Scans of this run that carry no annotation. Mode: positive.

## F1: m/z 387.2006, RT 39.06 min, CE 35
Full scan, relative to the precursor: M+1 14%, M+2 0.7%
370.1052|100.0;222.2179|51.7;378.8664|37.2;208.1492|18.9;371.1783|18.8;330.2788|17.1;213.1393|14.9;307.2003|14.6;344.3202|14.4;288.2294|14.0;343.2982|12.0;197.0387|10.9;356.1481|9.6;376.8659|8.5;316.3875|8.1;149.0700|6.3;270.3409|6.2;278.2228|6.0;214.0652|5.9;238.2005|5.1;321.7645|4.9;342.1771|4.9;274.0255|4.6;205.0459|4.5;150.0950|4.4;364.7003|4.3;352.3135|3.9;282.7997|3.9;296.1915|3.8;115.9859|3.3;200.1076|3.1;266.1412|2.9;347.0543|2.9;317.1156|2.8;374.4531|2.7;273.1062|2.5

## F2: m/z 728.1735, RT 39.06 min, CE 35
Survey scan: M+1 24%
317.1810|100.0;479.2120|86.5;318.0565|79.8;480.2169|64.8;709.4327|49.4;565.0941|32.6;566.2446|30.1;477.2792|21.8;710.3334|21.4;689.9938|21.1;575.6215|19.7;606.4664|19.4;665.9673|19.0;562.8491|18.2;461.4077|18.0;548.3375|17.4;512.6833|15.3;716.6671|14.6;676.5808|13.4;691.4073|12.7;341.2528|11.9;301.1671|11.8;520.3801|10.9;595.3798|10.5;699.6509|10.5;637.7353|10.0;666.6152|9.8;614.2818|9.2;684.5170|8.6;654.9446|7.7;636.2435|7.7;597.4901|7.4;653.2728|7.3;541.1746|6.9;598.4347|6.7;231.1846|6.5

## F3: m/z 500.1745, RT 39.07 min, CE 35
308.1766|100.0;482.2325|40.3;380.0872|14.8;481.2351|13.8;162.0939|12.4;204.1348|7.0;179.1278|5.7;144.0764|5.6;335.1807|5.5;463.4170|4.3;306.1182|4.3;288.1696|4.0;324.0939|3.7;338.1988|3.0;193.1320|2.8;161.1891|2.8;270.1154|2.3;412.2246|2.2;143.0906|2.1;336.3096|2.0

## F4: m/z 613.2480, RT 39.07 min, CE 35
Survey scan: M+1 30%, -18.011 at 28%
481.2064|100.0;595.3824|87.3;594.3052|69.5;451.3039|37.1;568.6564|25.7;577.2876|22.3;436.0811|21.8;432.1987|20.0;431.1516|19.4;569.6235|18.6;437.1931|17.6;288.2690|15.9;519.2185|14.5;295.0966|13.9;539.0493|13.3;550.6070|11.6;585.9578|11.1;293.0656|10.5;453.3478|10.4;560.3153|9.9;287.0916|9.5;483.2928|9.4;541.1096|9.3;604.9142|8.7;596.4805|8.6;548.4519|8.2;387.1323|7.9;407.9896|7.9;283.2834|7.6;353.2996|7.5;357.8648|7.2;552.6270|7.1;274.8235|6.8;512.0735|6.7;365.1722|6.5;389.3956|6.5

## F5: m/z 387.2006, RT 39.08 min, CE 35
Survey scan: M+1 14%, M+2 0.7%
209.0331|100.0;227.1450|66.0;371.1242|41.2;191.1813|21.1;207.1116|9.9;345.2239|8.7;149.1511|7.0;169.0417|6.3;343.0009|5.6;353.2105|5.4;357.1036|5.0;188.9312|4.4;372.1104|4.3;288.2979|3.8;163.1987|3.5;222.2516|3.2;141.0766|3.2;303.1967|2.9;299.3070|2.7;327.2445|2.7;361.2718|2.6;121.0809|2.5;329.1899|2.5;293.1736|2.3;127.0985|2.2;231.1377|2.2;287.0552|2.1;289.3023|2.1;181.1351|2.1

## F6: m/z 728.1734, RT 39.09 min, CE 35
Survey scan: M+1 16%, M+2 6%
317.0914|100.0;566.1756|73.7;479.1953|60.7;480.1674|58.0;318.0854|51.7;565.1717|47.9;301.1608|46.5;709.2572|38.3;710.1381|23.2;547.4969|23.1;606.3854|20.7;676.3781|17.6;461.2747|16.3;634.9906|15.5;405.2626|15.3;679.2224|14.3;666.0230|12.7;695.5250|12.2;673.7302|12.2;588.8462|11.3;552.3129|11.2;691.2591|11.0;585.8503|10.8;578.2385|10.7;693.4450|10.6;701.5003|9.9;434.3146|9.9;247.0775|9.8;539.2282|9.6;386.4645|9.2;652.9382|9.1;719.0869|9.0;344.3707|8.6;359.1715|8.5;597.3836|8.5;531.0641|8.4

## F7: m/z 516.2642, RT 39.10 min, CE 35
498.1968|100.0;366.0371|56.3;486.1310|41.6;336.1068|21.4;483.2231|20.0;384.0955|19.1;369.2103|16.5;507.0231|15.6;308.2497|14.7;472.2984|13.3;268.2537|13.3;209.0317|12.9;499.1390|12.2;480.4947|10.5;307.0444|9.9;247.0354|9.4;387.0630|9.4;355.3210|8.5;178.1168|8.2;320.9194|8.0;420.2319|7.9;492.0272|7.1;276.0083|6.9;335.1674|6.7;354.3810|6.7;444.3421|6.5;429.5023|5.8;471.4542|5.8;441.2353|5.5;177.0113|5.4;290.1147|5.4;340.0848|5.3;317.7171|5.1;231.0570|5.0;427.2604|5.0;309.7092|4.8

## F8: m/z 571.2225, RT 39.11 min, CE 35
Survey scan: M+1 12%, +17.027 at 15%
394.9715|100.0;527.1974|91.0;485.1368|54.2;424.8248|46.1;553.1313|37.1;377.0798|36.3;351.0650|30.6;552.3990|29.7;407.0297|29.4;437.1780|27.3;231.0075|22.6;249.0291|16.1;406.2866|14.0;388.8590|11.9;390.1936|9.8;450.0368|9.6;358.9933|7.8;535.0471|7.6;438.2327|7.0;525.0771|6.8;456.1326|6.1;248.2512|5.9;561.8584|5.6;341.1244|5.6;213.0011|5.1;504.4738|5.0;481.9880|4.8;419.1454|4.8;540.2523|4.6;323.3149|4.5;455.0680|4.5;237.2068|4.5;538.8370|4.4;441.3889|4.2;362.7641|3.7;543.1566|3.6

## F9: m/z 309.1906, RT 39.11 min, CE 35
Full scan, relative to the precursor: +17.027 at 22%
291.1693|100.0;146.9355|53.6;179.0131|47.1;180.0198|41.0;281.0882|29.8;249.1780|25.6;263.1084|24.9;162.0594|20.8;231.2145|20.3;273.2300|20.1;279.1430|18.3;233.1763|14.3;277.0874|14.3;163.0670|12.6;165.0800|12.1;128.9269|11.9;247.3010|11.4;299.8963|11.0;234.1092|10.8;219.1065|10.7;294.1337|9.0;268.0504|8.4;255.1860|8.3;294.8100|8.0;251.1732|7.9;292.2372|7.8;267.2288|7.7;237.0312|7.2;264.0710|6.5;246.2201|6.2;260.8327|6.1;301.0809|6.1;265.2787|6.1;198.9536|5.9;111.0534|5.8;157.1306|5.2

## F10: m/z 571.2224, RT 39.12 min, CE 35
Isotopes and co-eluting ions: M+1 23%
395.1046|100.0;527.2287|42.4;485.1923|40.6;424.7501|38.4;376.9965|38.1;406.9978|35.9;553.1152|27.1;231.0051|26.4;388.9485|26.2;552.2382|22.2;351.0804|19.4;248.7764|16.9;437.0036|10.9;541.2076|6.5;526.5042|6.1;376.1526|5.8;323.1636|5.1;554.2446|4.7;540.5441|4.5;525.1634|4.4;346.1429|4.4;409.2795|4.3;390.2644|4.3;359.0906|4.2;302.9035|4.2;416.9428|3.8;347.3266|3.4;335.1737|3.4;450.2665|3.1;180.1872|3.1;231.8807|3.0;508.1702|3.0;297.2928|3.0;169.8745|2.9;404.0673|2.9;438.2178|2.8

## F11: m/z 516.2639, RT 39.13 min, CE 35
498.3280|100.0;366.0455|71.3;336.2695|41.6;308.1667|29.4;499.2347|26.9;384.1741|25.4;486.3002|21.8;369.1699|20.7;472.3284|18.5;387.1956|18.0;209.1338|17.0;338.3572|16.4;483.1994|14.8;497.5823|14.0;493.0209|13.1;268.0159|11.6;485.5775|10.6;178.1140|9.6;329.0676|8.6;459.7815|8.6;408.1972|8.5;509.7525|8.5;499.9920|7.8;354.2357|7.8;468.5638|7.7;350.2433|7.6;480.2931|7.5;443.1586|7.4;306.0538|7.3;426.3224|7.2;465.3542|7.2;507.4595|7.0;489.5383|6.8;330.6595|6.8;291.1544|6.5;305.2520|6.3

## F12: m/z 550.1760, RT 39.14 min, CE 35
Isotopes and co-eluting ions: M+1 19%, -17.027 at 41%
301.1136|100.0;302.1285|31.7;407.0002|15.8;424.7906|12.5;389.0405|12.5;339.0432|12.3;230.9545|6.8;505.1714|6.2;303.0067|6.1;248.9958|5.6;321.0146|3.7;496.8165|3.5;388.2491|3.4;532.2833|3.3;374.1145|3.1;478.9657|2.6;531.2050|2.2;199.1187|2.1

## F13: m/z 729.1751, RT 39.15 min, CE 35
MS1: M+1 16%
710.6451|100.0;566.3668|62.9;553.1818|59.6;703.7855|46.7;674.5427|41.1;711.5104|40.5;318.2286|33.1;480.2809|32.1;479.3243|31.8;317.2442|29.2;318.9921|28.0;567.3145|26.3;564.6151|24.9;692.4664|24.4;373.0392|24.2;481.1886|24.0;549.3969|21.6;550.9551|21.5;630.5001|21.3;655.7406|18.9;537.5086|18.8;691.5825|18.8;663.8763|18.7;678.8446|15.8;684.9496|13.9;414.1926|12.7;562.1638|12.5;390.3231|12.2;606.1232|12.0;721.4030|11.9;432.9678|10.9;694.4217|9.9;684.3065|9.7;463.5088|9.5;489.5110|9.5;345.2769|9.2

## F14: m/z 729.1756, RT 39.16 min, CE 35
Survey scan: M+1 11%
710.2714|100.0;566.1321|84.2;318.1533|74.4;711.3953|63.5;712.9885|47.3;599.2574|45.8;567.1638|40.4;317.1810|37.8;685.5056|34.5;649.5295|34.2;675.7112|33.8;481.2106|33.2;617.0711|32.8;687.0161|31.6;565.1723|29.7;590.5152|29.2;319.0454|28.6;547.7503|27.9;531.2935|27.2;657.3970|26.6;713.7179|25.7;684.5456|24.7;480.1053|24.3;596.5952|22.6;311.2126|22.1;553.4687|21.9;583.4651|20.9;479.1823|20.9;674.0132|18.1;679.2266|17.5;520.3595|14.1;302.0499|13.3;576.2655|12.6;541.1982|12.5;648.9048|12.2;538.3079|11.9

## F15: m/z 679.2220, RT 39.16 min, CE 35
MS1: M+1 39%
661.4398|100.0;501.1107|34.3;660.6484|30.5;311.1179|25.1;647.5054|21.6;635.2647|17.5;514.4454|16.4;604.6855|14.9;523.4725|14.1;630.3241|13.4;517.2423|11.8;574.8871|11.6;431.2465|10.0;641.3242|9.9;606.7929|9.8;646.7601|9.6;546.3515|9.6;573.9200|9.0;650.3598|8.2;539.8288|7.5;394.2023|6.9;635.8723|6.7;617.4709|6.7;422.2964|6.4;503.3432|6.0;414.4690|5.8;470.2457|5.5;599.1396|5.4;352.0704|5.4;598.4152|5.2;443.3626|5.2;350.2365|5.1;491.2234|5.0;524.5146|4.9;529.3269|4.8;374.3473|4.8

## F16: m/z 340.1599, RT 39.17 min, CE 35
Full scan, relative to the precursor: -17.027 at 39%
248.9769|100.0;207.0630|91.6;322.7207|42.6;321.2234|5.5;231.1408|5.2;266.0829|3.4;321.9302|3.3;330.9491|2.2

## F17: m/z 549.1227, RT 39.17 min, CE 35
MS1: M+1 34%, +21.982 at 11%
301.1427|100.0;505.1694|4.7;463.1895|3.0

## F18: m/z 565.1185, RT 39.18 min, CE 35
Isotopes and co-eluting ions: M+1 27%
317.0983|100.0;479.1407|12.3;547.3034|2.6;546.3287|2.3

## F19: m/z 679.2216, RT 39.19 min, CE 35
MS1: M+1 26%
661.4057|100.0;311.0599|61.4;660.4816|58.8;323.2299|42.9;341.1718|40.8;634.4320|29.1;517.3054|28.7;647.1499|24.3;643.5311|22.8;642.3860|22.0;574.3162|21.4;469.2681|19.3;616.2164|19.1;617.8570|18.1;624.4759|18.1;576.6186|16.9;370.1844|16.9;604.6385|16.6;635.8297|16.0;652.5151|15.3;571.2523|12.7;513.3315|12.3;287.2113|12.2;613.9727|12.0;575.2559|11.7;635.2281|11.7;586.3503|11.5;291.1543|10.5;599.3130|9.8;375.2065|9.2;597.1502|8.9;527.2477|8.3;309.3483|8.2;590.3875|8.0;456.1387|7.8;545.1642|7.7

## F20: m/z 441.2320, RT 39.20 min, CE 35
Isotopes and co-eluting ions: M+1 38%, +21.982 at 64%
397.2682|100.0;396.2165|85.7;423.2855|67.0;308.9962|56.9;422.4920|40.2;193.0174|34.3;405.0593|25.2;279.1983|24.2;399.9419|23.0;146.8919|21.5;295.0795|18.5;129.0767|16.4;276.0717|16.2;395.4004|15.8;431.9427|14.3;333.2997|13.3;432.9667|11.4;303.2321|8.7;321.1582|8.6;320.2831|7.7;380.8470|7.5;287.3374|7.2;304.3412|6.9;289.1691|6.8;354.7633|6.7;307.8116|6.7;267.2030|6.2;352.4070|6.0;353.1070|6.0;379.1406|5.8;390.4654|5.7;270.1644|5.6;337.0257|5.5;288.2367|5.5;363.2547|5.4;424.2544|5.4

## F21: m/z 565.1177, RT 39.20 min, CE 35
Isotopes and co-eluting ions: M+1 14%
317.0844|100.0;479.1389|14.9;546.1946|2.7;547.1671|2.5

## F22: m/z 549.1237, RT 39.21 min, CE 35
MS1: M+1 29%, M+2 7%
301.1365|100.0;505.2290|3.8;463.0969|2.1

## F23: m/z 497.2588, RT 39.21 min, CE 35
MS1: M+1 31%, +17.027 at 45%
479.3365|100.0;461.2986|39.3;478.6688|37.9;453.2609|23.5;451.2911|18.8;377.1586|16.7;350.7814|15.4;445.9521|14.9;333.2706|13.2;435.3309|12.6;417.1642|12.3;425.2365|11.7;436.2172|10.1;487.7725|10.0;408.7645|8.4;411.1384|8.4;363.1535|8.3;259.0240|8.3;480.3824|7.9;359.1657|7.2;415.7659|6.9;273.0637|6.8;300.1232|6.8;448.8393|6.7;469.2545|6.6;249.1758|6.5;321.0050|6.3;141.0738|6.0;291.0484|5.9;325.1217|5.9;462.3994|5.8;213.2250|5.6;341.2318|5.4;437.2625|5.2;394.8757|4.8;393.3953|4.6

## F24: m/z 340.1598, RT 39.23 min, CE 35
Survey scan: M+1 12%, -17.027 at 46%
248.8771|100.0;207.0337|89.7;322.7948|22.0;322.1799|12.4;230.9983|6.8;321.1569|5.5

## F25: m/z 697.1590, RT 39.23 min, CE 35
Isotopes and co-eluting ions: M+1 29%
665.3226|100.0;287.1845|91.5;535.1664|82.7;678.1093|56.5;449.1260|46.0;679.4645|42.7;521.3517|37.2;534.2047|30.1;564.9516|27.7;477.4174|21.4;317.1352|20.5;680.2929|17.4;678.7573|16.2;340.2789|14.9;652.2605|12.3;648.1492|10.3;461.1859|7.8;520.0516|7.7;470.2336|7.5;546.2130|7.4;607.1000|7.1;430.3912|7.0;486.3913|6.9;606.3489|6.9;329.0930|6.0;661.4038|5.6;616.5672|5.5;446.5117|5.4;549.1972|5.1;423.4226|5.0;365.1048|5.0;635.6599|4.9;499.2922|4.8;550.3472|4.7;395.2181|4.7;337.3112|4.6

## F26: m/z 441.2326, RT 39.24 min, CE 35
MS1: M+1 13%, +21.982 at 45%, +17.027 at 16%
423.1666|100.0;397.2903|87.7;396.3227|80.9;309.1159|37.5;193.0500|28.8;279.0954|24.8;146.9190|22.2;400.0547|21.5;276.1340|21.3;321.1809|16.7;422.4261|15.6;405.1263|14.0;289.1160|13.8;287.3317|9.0;406.0260|8.2;288.2065|8.1;129.0014|7.2;415.4984|7.2;367.2462|6.7;360.2148|6.7;174.8057|6.5;295.1604|6.3;404.2260|6.2;261.1069|5.8;425.1053|5.7;331.0745|5.6;377.4608|5.6;363.1586|5.4;245.1950|5.4;417.9091|5.2;316.8489|5.2;365.4117|5.0;383.2161|5.0;335.2143|4.5;387.8807|4.5;380.3894|4.4

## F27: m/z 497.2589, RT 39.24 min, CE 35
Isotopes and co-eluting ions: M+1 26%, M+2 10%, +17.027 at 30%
479.2230|100.0;461.2218|42.9;453.1992|23.2;451.2930|17.5;467.0558|11.4;474.3214|10.7;430.8358|10.1;452.4241|9.8;471.1606|7.7;341.1884|7.1;324.7598|7.1;339.2473|6.5;480.3065|6.5;449.0882|6.0;438.1414|5.8;334.2012|5.7;421.1224|5.6;437.4958|5.6;422.8602|5.5;399.1884|5.5;176.9222|5.4;185.0852|5.4;365.8474|5.1;410.8592|4.9;377.0322|4.8;352.2940|4.6;363.4491|4.6;318.9951|4.5;316.2929|4.5;331.2404|4.5;394.0160|4.5;465.1395|4.4;413.0988|4.2;254.1203|4.1;333.2531|4.1;487.9983|4.0

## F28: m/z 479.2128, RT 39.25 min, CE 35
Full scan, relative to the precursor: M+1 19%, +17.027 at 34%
435.2496|100.0;461.3729|60.1;317.1349|47.5;379.3122|18.3;314.2657|12.9;469.9578|11.0;299.2253|7.6;347.1145|7.2;390.7017|5.3;312.2605|5.3;295.1149|5.2;433.4581|4.8;434.1609|4.7;303.0704|4.4;257.0360|4.0;284.1218|4.0;328.3080|3.6;393.2433|3.6;266.1547|3.5;456.9402|3.2;425.1074|3.2;329.2228|2.6;378.2027|2.6;271.1490|2.6;308.1925|2.5;436.3690|2.5;447.2032|2.5;331.2155|2.5;398.1252|2.5;383.3286|2.4;404.2752|2.2;360.1903|2.0

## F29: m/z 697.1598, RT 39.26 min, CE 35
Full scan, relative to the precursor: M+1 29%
287.1721|100.0;534.9840|86.6;665.4111|56.6;449.0276|54.1;521.2692|50.8;565.2332|37.0;678.3107|35.8;679.4825|29.7;520.2606|14.2;653.2880|10.2;358.2675|10.2;592.5850|9.7;351.7069|9.6;502.3005|9.6;317.1683|9.4;649.5638|9.0;660.2560|8.5;477.2907|8.2;431.1344|7.5;664.6626|7.5;517.2742|6.9;218.9845|6.5;375.2034|6.2;519.2164|6.2;661.4207|5.8;515.2016|5.1;689.2089|5.0;210.1169|4.9;624.5782|4.6;620.1317|4.5;362.3212|4.5;329.1982|4.5;610.6443|4.3;593.8881|4.1;647.1518|4.1;491.1385|4.0

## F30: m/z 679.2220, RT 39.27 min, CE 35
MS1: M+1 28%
373.2790|100.0;662.3864|65.7;661.2424|49.0;317.1976|39.2;324.1461|28.4;636.3708|26.9;551.1949|22.6;663.9150|22.4;613.7267|22.1;323.2865|21.1;506.7845|20.6;591.3011|17.6;308.2640|17.2;650.0410|16.7;503.9987|16.4;330.1904|13.9;348.1792|12.4;445.3486|11.8;459.3282|11.8;431.7845|11.7;496.4121|11.1;523.3655|10.8;256.3143|10.4;586.2772|9.8;383.2042|9.7;416.0662|9.2;547.2493|9.0;469.3816|8.9;560.4819|8.9;500.5720|8.8;663.2228|8.5;378.2298|8.2;487.2405|8.2;358.2465|8.0;647.3276|8.0;546.3740|7.9

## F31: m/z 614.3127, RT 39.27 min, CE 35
596.4120|100.0;578.3403|25.6;606.2449|20.4;595.4110|18.8;450.2750|17.7;481.4015|15.7;552.4656|13.5;452.3373|13.0;482.3231|11.9;494.1569|11.6;532.9528|10.8;516.6159|10.3;434.0836|9.3;447.4574|9.1;523.3087|8.8;570.4439|8.6;571.2744|8.5;369.0369|8.2;348.2760|7.9;526.3373|7.4;476.9066|6.7;597.3661|6.6;547.3874|6.2;559.2402|6.2;398.3619|5.7;443.3652|5.6;498.3845|5.6;525.3483|5.5;365.0664|5.4;581.3499|5.3;524.0290|5.1;327.2125|5.0;564.8702|4.9;528.4289|4.9;415.7124|4.9;205.9489|4.7

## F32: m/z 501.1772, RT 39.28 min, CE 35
308.0524|100.0;483.3195|92.3;309.1513|79.0;482.2251|67.8;377.2036|53.4;339.2188|43.9;351.2805|37.1;381.1844|27.9;380.1372|27.0;288.2722|24.6;162.1369|16.4;270.1837|14.0;163.0978|11.6;465.4464|11.3;204.1198|10.7;464.1112|10.0;289.2376|9.7;145.0636|9.4;321.2108|7.9;179.0479|6.5;144.1308|6.3;306.0267|5.8;457.2351|5.8;441.4194|5.8;205.0501|5.6;456.2992|5.2;324.2879|4.8;325.2409|4.7;271.1563|4.3;283.0258|4.1;419.0634|4.1;446.9113|3.7;319.3691|3.4;353.0998|3.3;433.1537|3.3;454.9916|3.0

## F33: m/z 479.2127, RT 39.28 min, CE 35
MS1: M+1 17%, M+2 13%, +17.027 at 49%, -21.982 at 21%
435.2342|100.0;461.3808|65.9;317.1442|61.8;379.2530|55.4;460.6997|25.2;299.1980|18.8;469.9348|15.9;314.2408|11.8;295.1647|10.5;390.4798|8.1;393.1226|7.2;346.3028|6.4;284.0316|5.6;432.7733|5.0;447.3468|4.6;277.3205|4.5;442.0010|4.4;443.3282|4.4;392.1055|4.4;414.7448|4.1;436.3321|4.1;313.1605|3.8;281.2437|3.5;264.0943|3.2;175.0508|3.2;362.3224|3.2;266.1238|3.2;429.0386|3.1;184.9760|2.9;463.3590|2.9;333.2430|2.9;231.1498|2.8;243.1920|2.7;332.2131|2.6;331.3275|2.5;359.9695|2.5

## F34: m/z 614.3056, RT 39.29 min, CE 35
596.3949|100.0;569.3202|47.8;595.3716|47.6;588.8851|38.2;604.5371|38.2;452.2369|37.9;482.2017|34.5;481.3564|33.6;578.2839|32.2;451.4208|29.8;387.8368|29.7;443.2881|28.6;560.0229|25.8;450.4078|23.6;570.2887|23.0;597.5918|22.7;546.0739|19.7;523.4077|18.3;583.2473|17.2;479.9465|16.7;606.2931|15.6;265.0666|15.1;555.7554|14.9;370.1671|14.5;526.3701|13.9;603.2535|13.4;582.6429|12.7;301.0900|12.5;366.2098|11.7;336.1364|11.3;467.4027|11.3;255.0616|11.1;565.5887|10.9;557.2021|10.8;407.7656|10.8;270.1469|10.7

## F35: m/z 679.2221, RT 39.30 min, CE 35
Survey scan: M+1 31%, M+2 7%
662.3879|100.0;661.5320|92.5;373.3286|37.5;584.9202|32.8;551.2813|28.6;372.7216|27.9;647.3355|26.6;518.2802|26.5;668.7233|22.0;643.3452|20.5;636.5132|20.5;322.9436|20.2;504.3640|20.1;669.9799|16.6;441.3428|16.3;619.3018|16.2;324.3678|15.9;633.0420|15.1;277.3359|14.8;440.3888|14.7;635.2783|14.1;599.2737|13.8;644.4395|13.1;395.1623|12.4;358.1981|12.4;340.9357|12.1;311.1298|12.0;540.3892|12.0;590.9438|11.7;350.2855|11.6;312.2736|11.6;648.2264|11.2;279.2419|11.2;604.6396|10.5;596.3526|10.1;308.0788|10.1

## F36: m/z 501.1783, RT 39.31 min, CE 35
308.0312|100.0;309.1891|84.2;483.2416|75.9;482.2960|47.5;351.1652|43.4;377.1419|38.1;339.2697|34.4;381.2337|18.6;288.1348|17.5;161.9163|14.4;144.0768|11.6;325.2631|11.4;163.1114|10.0;178.9739|9.3;205.1421|8.4;464.3611|7.7;380.4132|7.3;324.1757|6.8;289.2543|6.7;369.4363|5.5;457.3047|4.9;455.5111|4.7;204.0061|4.1;440.2075|3.8;465.3008|3.7;335.3076|3.5;337.2396|3.5;484.4462|3.4;349.1775|3.1;459.9521|3.1;306.2701|3.1;271.2395|3.0;321.1111|2.9;289.9308|2.8;471.8952|2.7;434.3585|2.7

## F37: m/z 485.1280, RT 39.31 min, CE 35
335.2131|100.0;466.3033|60.6;467.2451|55.7;322.9083|33.4;448.2105|29.3;333.1253|13.8;449.2362|12.7;439.2770|10.1;307.0555|6.7;441.1795|6.1;355.3414|5.6;237.2645|4.7;468.2495|4.3;145.0603|4.2;340.2446|4.2;295.2095|4.2;353.3578|3.9;424.3871|3.7;364.1984|3.5;476.3865|3.4;305.1355|3.3;263.1046|3.2;309.0177|3.0;320.9737|2.9;450.6549|2.8;339.0202|2.7;341.2421|2.7;399.0704|2.7;363.1136|2.6;163.0766|2.4;287.0226|2.4;356.1327|2.2

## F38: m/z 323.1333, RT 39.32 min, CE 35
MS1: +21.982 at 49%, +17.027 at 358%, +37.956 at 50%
291.2742|100.0;305.1374|57.2;161.0461|55.4;263.0916|46.4;199.1671|20.4;295.1763|18.6;194.0569|16.9;308.1869|13.6;136.8965|12.6;277.0731|12.4;217.1341|11.9;287.2029|11.2;233.0121|10.7;259.0927|10.3;250.9966|10.2;314.0493|8.0;146.9937|7.5;129.1270|6.7;229.0256|6.5;261.0416|6.3;279.0770|6.3;219.1437|6.2;164.9687|6.1;281.1956|5.9;282.1860|4.5;300.2242|3.7;225.2333|3.7;231.0826|3.5;268.7958|3.3;183.1497|3.1;220.0256|3.1;207.0335|2.9;250.1555|2.7;293.1355|2.7;115.0196|2.7;257.1796|2.7

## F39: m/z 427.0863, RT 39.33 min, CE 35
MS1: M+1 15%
178.9605|100.0;230.8960|3.3;409.1784|2.2

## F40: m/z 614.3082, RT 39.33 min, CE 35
596.3641|100.0;595.5706|53.3;582.5733|34.5;481.3727|30.1;606.4066|25.3;597.5833|24.7;578.3896|21.4;487.8570|19.4;482.5616|16.5;604.7164|12.1;565.3085|12.0;525.6852|11.9;434.3707|11.4;533.4390|10.3;579.3771|9.7;429.2554|9.7;365.8470|9.2;406.2693|9.0;534.1416|8.7;385.2047|8.0;440.2814|7.9;586.6146|7.6;452.3502|7.5;395.8497|7.5;570.5486|7.3;569.2663|7.0;577.0590|6.8;450.3507|6.7;566.5435|6.6;285.1350|6.4;480.2544|6.3;411.8214|6.3;486.2892|6.2;303.9455|6.1;319.1802|5.9;510.8928|5.9

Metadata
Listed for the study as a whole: Petroselinum crispum, blank sample
MS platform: LTQ-FT (Thermo Fisher Scientific)
Sample: cultivar: Paramount; tissue: shoot; organism: Petroselinum crispum
Project: LC-MS analysis of parsley
